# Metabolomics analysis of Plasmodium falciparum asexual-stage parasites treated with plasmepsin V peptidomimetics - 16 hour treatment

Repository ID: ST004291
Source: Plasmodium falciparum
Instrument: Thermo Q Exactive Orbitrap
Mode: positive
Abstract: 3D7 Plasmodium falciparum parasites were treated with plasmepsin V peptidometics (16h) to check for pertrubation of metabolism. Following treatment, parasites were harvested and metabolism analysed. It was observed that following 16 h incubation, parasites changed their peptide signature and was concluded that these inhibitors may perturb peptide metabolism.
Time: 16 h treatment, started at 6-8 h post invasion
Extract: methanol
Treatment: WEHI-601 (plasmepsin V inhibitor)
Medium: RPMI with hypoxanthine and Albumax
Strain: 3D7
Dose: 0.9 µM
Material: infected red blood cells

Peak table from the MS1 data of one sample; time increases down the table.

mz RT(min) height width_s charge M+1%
226.180 4.69 1.2e5 7 - -
828.700 4.69 1.2e5 7 - -
100.112 4.69 1.2e5 6 - -
114.091 4.69 1.1e5 6 - -
161.096 4.69 1.0e5 4 - -
840.701 4.69 1.0e5 15 - -
87.063 4.69 9.3e4 7 - -
763.520 4.69 7.3e4 6 - -
837.541 4.69 5.9e4 6 - -
745.555 4.70 1.6e5 11 - -
268.190 4.70 1.4e5 6 - -
728.559 4.70 1.2e5 11 - -
187.086 4.70 8.1e4 10 - -
835.528 4.70 7.4e4 11 - -
87.176 4.72 1.2e5 5 - -
90.633 4.72 1.1e5 30 - -
446.845 4.73 4.1e5 165 - -
247.166 4.73 3.2e5 14 - -
194.117 4.73 2.1e5 75 - -
698.524 4.73 1.1e5 10 - -
794.609 4.73 8.5e4 6 - -
839.560 4.73 8.5e4 8 - -
647.615 4.73 7.5e4 7 - -
721.551 4.73 4.7e4 9 - -
425.340 4.73 4.2e4 30 - -
222.112 4.73 3.6e4 6 - -
570.846 4.75 2.2e5 121 - -
654.828 4.75 2.0e5 134 - -
788.533 4.75 1.1e5 14 - -
106.971 4.75 9.5e4 5 - -
791.549 4.75 9.4e4 11 - -
124.087 4.75 9.4e4 6 - -
341.885 4.75 4.5e4 19 - -
171.113 4.76 3.9e5 64 - -
339.345 4.76 2.2e5 45 - -
360.255 4.76 2.2e5 14 2 60
836.668 4.76 2.0e5 13 - -
310.310 4.76 1.0e5 6 - -
838.623 4.76 9.6e4 10 - -
660.555 4.76 7.7e4 7 - -
355.367 4.76 5.0e4 7 - -
118.086 4.78 2.2e5 57 - -
530.829 4.78 8.8e4 29 - -
280.263 4.78 7.4e4 7 - -
301.293 4.78 4.3e4 4 - -
743.535 4.79 2.0e5 25 - -
186.124 4.79 1.2e5 43 - -
87.176 4.79 1.1e5 7 - -
739.507 4.79 1.0e5 9 - -
190.144 4.79 9.4e4 15 - -
748.522 4.79 8.1e4 14 - -
789.547 4.79 7.6e4 10 - -
620.596 4.79 4.6e4 14 - -
698.791 4.79 3.7e4 7 - -
192.069 4.79 3.6e4 24 - -
508.846 4.81 1.5e5 9 - -
646.612 4.81 1.5e5 8 - -
90.633 4.81 1.0e5 21 - -
370.354 4.81 9.3e4 8 - -
87.621 4.81 4.9e4 26 - -
178.086 4.81 4.3e4 21 - -
213.099 4.82 3.7e5 60 1 9
274.934 4.82 3.0e5 116 - -
214.090 4.82 2.5e5 54 - -
166.050 4.82 2.5e5 53 - -
442.900 4.82 2.3e5 127 - -
770.555 4.82 2.0e5 37 - -
772.583 4.82 1.6e5 23 - -
792.552 4.82 1.2e5 36 - -
814.554 4.82 1.0e5 46 - -
648.627 4.84 3.4e5 82 1 46
754.573 4.84 2.4e5 41 1 37
800.810 4.84 2.2e5 175 - -
383.330 4.84 1.4e5 7 - -
636.555 4.84 1.2e5 26 - -
643.837 4.84 1.0e5 7 - -
185.128 4.84 4.5e4 8 - -
1114.755 4.84 3.7e4 6 - -
185.042 4.84 3.7e4 7 - -
166.975 4.84 3.5e4 13 - -
486.836 4.86 1.1e5 118 - -
130.957 4.86 9.7e4 6 - -
322.271 4.86 8.9e4 6 - -
643.527 4.86 6.1e4 8 - -
87.518 4.86 5.6e4 6 - -
778.828 4.87 2.3e5 170 - -
946.791 4.87 1.0e5 14 - -
184.075 4.87 7.9e4 19 - -
634.538 4.87 7.4e4 7 - -
135.101 4.87 6.9e4 19 - -
795.569 4.87 5.3e4 7 - -
87.063 4.87 5.2e4 16 - -
385.346 4.89 1.1e5 6 - -
840.569 4.89 8.1e4 19 - -
637.558 4.89 3.5e4 17 - -
781.543 4.90 1.8e5 8 - -
639.574 4.90 1.2e5 14 - -
613.558 4.90 1.1e5 4 - -
714.505 4.90 6.8e4 10 - -
284.221 4.90 3.5e4 5 - -
694.846 4.92 2.8e5 168 - -
212.936 4.93 3.8e5 99 - -
726.548 4.93 1.3e5 15 - -
848.572 4.93 3.7e4 24 - -
552.809 4.96 1.6e5 154 - -
256.059 4.96 7.6e4 15 - -
850.587 4.96 5.2e4 19 - -
772.519 4.96 4.2e4 8 - -
610.864 4.98 3.4e5 133 - -
208.938 4.98 1.0e5 58 - -
658.774 4.98 8.1e4 13 - -
617.510 4.98 8.0e4 21 1 64
251.164 4.98 7.2e4 8 - -
610.539 4.98 7.1e4 13 - -
772.627 4.98 7.0e4 3 - -
662.570 4.98 6.3e4 35 - -
795.566 5.00 6.1e4 11 - -
748.628 5.00 5.8e4 24 - -
747.827 5.01 8.6e4 6 - -
765.523 5.01 7.5e4 12 - -
155.081 5.01 5.9e4 16 - -
634.650 5.01 5.5e4 9 - -
214.099 5.01 3.9e4 53 - -
748.577 5.03 1.5e5 23 - -
592.828 5.03 8.5e4 8 - -
744.599 5.03 8.1e4 13 - -
319.903 5.03 6.2e4 8 - -
548.865 5.04 4.1e5 172 - -
471.353 5.04 1.5e5 56 - -
838.622 5.04 1.0e5 8 - -
86.952 5.04 7.8e4 5 - -
773.648 5.04 7.2e4 15 - -
173.136 5.04 7.1e4 5 - -
148.039 5.04 7.0e4 8 - -
188.032 5.04 6.5e4 13 - -
820.542 5.04 6.2e4 20 - -
289.293 5.04 6.0e4 33 - -
793.553 5.04 5.8e4 22 - -
246.170 5.04 5.5e4 25 - -
592.798 5.04 5.1e4 13 - -
760.773 5.04 3.6e4 9 - -
151.096 5.06 2.3e5 100 - -
781.597 5.07 1.2e5 26 - -
224.128 5.07 7.5e4 6 - -
822.792 5.07 7.4e4 27 - -
643.837 5.07 7.0e4 13 - -
805.552 5.07 5.6e4 16 - -
146.081 5.07 5.3e4 6 - -
775.541 5.07 5.3e4 39 - -
90.744 5.07 5.0e4 11 - -
424.863 5.09 2.5e5 124 - -
641.590 5.09 8.1e4 23 - -
837.543 5.09 4.7e4 41 - -
163.123 5.11 1.8e5 15 - -
235.921 5.11 7.8e4 22 - -
398.885 5.12 7.3e4 35 - -
297.921 5.12 6.2e4 7 - -
358.892 5.14 2.1e5 118 - -
786.652 5.14 1.9e5 49 - -
168.123 5.14 1.2e5 36 - -
674.836 5.14 1.0e5 7 - -
86.952 5.14 7.8e4 6 - -
579.865 5.14 6.3e4 16 - -
239.089 5.14 5.7e4 21 - -
173.071 5.15 1.1e5 73 - -
298.096 5.15 6.8e4 11 - -
650.636 5.15 6.1e4 14 - -
128.942 5.15 5.9e4 10 - -
171.149 5.17 1.0e5 167 - -
90.633 5.17 8.3e4 19 - -
472.357 5.17 5.5e4 5 - -
763.522 5.17 3.9e4 4 - -
811.794 5.17 3.9e4 21 - -
370.354 5.18 1.1e5 12 - -
212.033 5.18 7.3e4 13 - -
87.735 5.20 1.0e5 10 - -
614.809 5.22 8.1e4 7 - -
128.971 5.22 6.4e4 6 - -
86.952 5.22 6.0e4 7 - -
393.863 5.22 5.9e4 9 - -
275.913 5.22 5.4e4 14 - -
169.949 5.22 4.6e4 17 - -
647.616 5.22 4.5e4 9 - -
87.176 5.22 4.4e4 10 - -
486.867 5.23 2.7e5 169 - -
915.791 5.23 5.5e4 6 - -
129.957 5.25 1.3e5 133 - -
788.552 5.25 5.0e4 6 - -
315.300 5.25 4.0e4 8 - -
835.528 5.26 5.3e4 18 - -
895.782 5.26 5.0e4 15 - -
522.355 5.26 4.9e4 9 - -
90.744 5.26 4.7e4 6 - -
706.589 5.28 8.0e4 28 - -
537.873 5.28 6.9e4 6 - -
692.519 5.28 4.3e4 18 - -
381.903 5.28 4.2e4 13 - -
630.617 5.28 4.2e4 8 - -
158.154 5.28 4.1e4 24 - -
87.621 5.28 3.9e4 19 - -
